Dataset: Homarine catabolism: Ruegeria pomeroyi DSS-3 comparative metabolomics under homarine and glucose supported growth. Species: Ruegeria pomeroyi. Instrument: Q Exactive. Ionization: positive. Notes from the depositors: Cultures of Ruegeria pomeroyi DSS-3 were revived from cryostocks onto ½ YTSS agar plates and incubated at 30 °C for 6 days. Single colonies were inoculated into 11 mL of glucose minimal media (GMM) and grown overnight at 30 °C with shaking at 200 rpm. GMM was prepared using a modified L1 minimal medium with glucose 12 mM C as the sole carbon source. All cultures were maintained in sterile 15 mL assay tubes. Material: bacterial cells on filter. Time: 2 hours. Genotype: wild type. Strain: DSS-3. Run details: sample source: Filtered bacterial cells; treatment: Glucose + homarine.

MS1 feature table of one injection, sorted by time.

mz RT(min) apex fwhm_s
100.1126 17.84 8.2e4 9
400.8876 17.86 6.7e4 266
143.0486 17.86 1.8e4 55
100.1126 17.95 8.8e4 65
401.8868 18.02 2.0e4 79
69.0455 18.05 1.4e5 4
176.1394 18.05 1.3e5 7
103.0870 18.05 1.2e5 4
97.0765 18.05 1.2e5 4
179.0352 18.05 9.3e4 6
117.0662 18.05 9.3e4 4
102.0667 18.05 8.9e4 4
84.0643 18.05 8.6e4 298
91.0508 18.05 8.5e4 4
89.0715 18.05 8.2e4 4
85.0766 18.05 7.2e4 4
110.0717 18.05 6.8e4 171
126.1028 18.05 6.4e4 6
111.0920 18.05 6.2e4 4
115.0869 18.05 6.2e4 4
89.0352 18.05 5.8e4 5
117.1026 18.05 5.6e4 5
76.0764 18.05 5.5e4 4
112.0873 18.05 5.3e4 4
114.0666 18.05 4.7e4 4
100.0874 18.05 4.7e4 5
117.1138 18.05 4.5e4 64
103.0507 18.05 3.8e4 4
100.0510 18.05 3.6e4 4
162.0088 18.05 3.5e4 13
113.1078 18.05 3.5e4 4
96.0562 18.05 3.1e4 12
99.0922 18.05 3.1e4 5
129.1025 18.05 2.9e4 5
270.1482 18.05 2.4e4 7
164.0068 18.05 2.1e4 4
154.0976 18.05 2.0e4 9
130.9667 18.05 1.9e4 9
131.1181 18.05 1.9e4 25
119.0833 18.05 1.8e4 9
180.1092 18.05 1.7e4 139
133.0609 18.05 1.6e4 37
112.0621 18.07 4.6e4 18
422.8693 18.07 1.7e4 45
123.0555 18.08 6.3e4 52
61.0422 18.08 2.2e4 81
141.0005 18.18 9.5e4 91
286.2488 18.19 2.8e4 283
60.0674 18.21 4.1e4 315
216.0952 18.21 1.6e4 34
322.9102 18.27 3.7e4 241
73.0404 18.34 7.4e4 284
74.0608 18.37 9.1e4 44
416.8616 18.37 1.7e4 12
474.8936 18.40 2.9e4 121
352.2594 18.53 2.4e4 256
396.9162 18.55 4.8e4 258
101.0714 18.56 1.1e5 39
88.0763 18.59 1.0e5 27
170.1176 18.64 3.9e4 666
469.9382 18.69 2.3e4 121
304.8996 18.69 1.5e4 78
391.9607 18.74 5.2e4 229
269.1252 18.81 1.2e5 69
94.0456 18.86 4.8e4 239
124.0759 18.90 2.3e4 104
88.0763 19.00 1.1e5 44
390.9640 19.03 1.6e4 94
244.9329 19.10 2.4e4 102
75.0560 19.18 1.3e5 74
77.0426 19.38 1.7e5 78
216.0952 19.43 1.7e4 59
125.0381 19.51 7.2e4 119
148.1162 19.51 2.0e4 26
84.0814 19.52 4.9e4 29
130.0864 19.54 1.4e5 29
125.0823 19.55 2.9e4 17
80.0501 19.57 1.1e5 11
191.0767 19.57 2.2e4 23
169.0948 19.57 1.6e4 29
75.0560 19.59 1.3e5 19
320.9690 19.64 1.6e4 24
164.1282 19.69 1.7e4 45
216.0952 19.70 1.6e4 12
120.0907 19.83 1.8e4 114
140.0818 19.93 3.9e4 75
101.1078 19.99 2.4e4 122
175.0536 20.03 1.5e4 65
88.0763 20.06 1.1e5 40
96.0561 20.09 1.6e4 26
140.0818 20.12 3.6e4 10
165.0706 20.16 2.6e4 95
75.0560 20.32 1.4e5 53
112.1124 20.32 5.0e4 522
96.0560 20.33 2.3e4 14
86.0970 20.33 1.7e4 17
123.0555 20.38 6.0e4 115
137.9839 20.40 1.2e5 194
62.9825 20.40 1.1e5 118
500.8898 20.43 1.8e4 169
141.1135 20.46 5.7e4 261
101.0714 20.49 1.5e5 99
176.1161 20.49 3.8e4 26
199.1693 20.49 1.9e4 169
141.0473 20.49 1.6e4 201
88.0763 20.53 1.2e5 32
187.1315 20.53 3.2e4 32
158.0925 20.54 2.6e4 32
137.9839 20.56 1.2e5 8
197.1010 20.56 3.9e4 23
122.0847 20.56 3.7e4 26
167.1035 20.57 4.3e4 27
138.1054 20.59 4.8e4 26
130.0977 20.60 2.9e4 26
60.0673 20.62 4.2e4 4
184.1302 20.63 1.1e5 32
207.1093 20.63 8.3e4 30
229.0911 20.63 3.2e4 23
248.1232 20.63 1.8e4 24
229.1171 20.70 2.1e4 22
457.8789 20.75 2.2e4 46
224.0998 20.76 1.7e4 140
124.0413 20.78 6.5e4 12
61.0679 20.78 1.6e4 391
164.1363 20.82 1.8e4 64
244.1908 20.94 2.1e4 86
216.0953 21.00 1.7e4 47
88.0763 21.01 1.2e5 64
60.0673 21.03 3.3e4 11
140.0818 21.05 4.7e4 64
92.0374 21.08 1.6e5 113
216.0951 21.22 1.6e4 9
156.9906 21.24 2.3e4 4
179.0353 21.24 1.7e4 91
112.1124 21.42 4.7e4 144
140.0818 21.43 4.0e4 29
222.9654 21.43 3.1e4 43
61.0487 21.46 1.3e5 4
216.0950 21.46 1.7e4 13
259.9163 21.51 2.1e4 58
216.0955 21.54 1.9e4 14
185.9406 21.54 1.7e4 38
153.0771 21.62 1.8e4 62
136.9498 21.66 3.3e4 101
150.1026 21.66 1.6e4 125
119.0830 21.66 1.6e4 8
74.0607 21.67 1.2e5 198
123.0555 21.70 1.1e5 28
261.1210 21.83 1.7e4 96
75.0560 21.88 1.5e5 87
149.0822 21.88 1.5e4 75
125.0823 21.91 3.4e4 142
240.9566 21.91 1.8e4 74
80.0501 21.93 1.2e5 188
136.9498 21.93 3.9e4 14
216.0952 22.06 1.8e4 36
107.0859 22.09 1.5e4 98
256.1008 22.12 5.1e4 41
141.0910 22.18 1.6e4 136
60.0674 22.26 3.8e4 91
177.0547 22.39 1.1e5 671
218.9364 22.44 1.6e4 38
105.0427 22.52 3.4e4 15
64.0165 22.53 1.1e5 185
168.9460 22.57 3.1e4 141
141.0910 22.63 1.6e4 24
140.9591 22.71 1.6e4 93
123.0555 22.73 1.4e5 12
164.9206 22.73 3.4e4 139
260.0013 22.76 1.7e4 97
61.0422 22.85 3.4e4 144
224.9790 22.87 1.6e4 51
280.9836 22.90 2.7e4 64
219.9295 22.90 2.0e4 69
95.0496 23.03 1.3e5 49
223.9545 23.03 1.9e4 75
112.0621 23.04 4.9e4 17
100.0761 23.06 1.2e5 321
61.0487 23.07 1.6e5 6
120.0558 23.07 2.4e4 27
153.9578 23.07 1.9e4 30
199.1805 23.07 1.7e4 88
141.0658 23.07 1.6e4 27
221.0170 23.09 4.2e4 85
373.9452 23.09 2.3e4 55
226.9364 23.09 2.2e4 53
238.8982 23.09 1.8e4 45
187.9448 23.09 1.7e4 51
300.9231 23.09 1.6e4 18
260.0105 23.09 1.6e4 72
113.0712 23.11 7.9e4 87
256.9758 23.11 1.6e4 63
302.8686 23.11 1.6e4 14
125.0380 23.12 1.3e5 91
123.0554 23.12 8.1e4 4
188.1281 23.12 1.6e4 40
237.0009 23.14 2.7e4 32
296.9260 23.14 2.6e4 24
234.9177 23.14 1.9e4 29
260.9974 23.14 1.7e4 60
